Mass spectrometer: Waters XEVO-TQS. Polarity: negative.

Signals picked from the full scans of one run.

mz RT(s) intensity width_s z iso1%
119.137 717 7.4e6 105 - -
118.689 717 5.7e6 71 - -
265.105 717 4.4e6 100 - -
264.785 717 3.8e6 111 - -
179.575 717 3.6e6 32 - -
498.567 717 3.1e6 140 - -
632.412 717 2.5e6 32 - -
296.986 717 2.5e6 37 - -
135.783 719 4.4e6 66 - -
420.919 719 4.3e6 82 - -
311.198 719 4.2e6 100 - -
136.232 719 3.9e6 108 - -
479.427 719 3.3e6 155 - -
220.868 719 2.8e6 32 - -
221.060 719 2.8e6 29 - -
264.593 719 2.7e6 132 - -
399.091 719 2.7e6 42 - -
179.767 719 2.6e6 58 - -
240.970 719 2.5e6 47 - -
283.926 719 2.3e6 13 - -
197.052 722 5.9e6 129 - -
293.081 722 4.2e6 84 - -
339.173 722 3.9e6 206 - -
232.775 722 3.4e6 40 - -
452.606 722 2.6e6 21 - -
58.442 722 2.5e6 50 - -
154.734 725 6.6e6 132 - -
156.591 725 4.7e6 153 - -
311.133 725 4.7e6 61 - -
324.897 725 4.6e6 163 - -
420.983 725 4.4e6 100 - -
421.432 725 3.7e6 55 - -
137.896 725 3.2e6 18 - -
232.839 725 2.7e6 16 - -
117.153 725 2.5e6 18 - -
398.643 725 2.4e6 32 - -
324.577 725 2.4e6 121 - -
95.000 727 1.4e7 113 - -
94.680 727 1.2e7 113 - -
155.118 727 5.2e6 113 - -
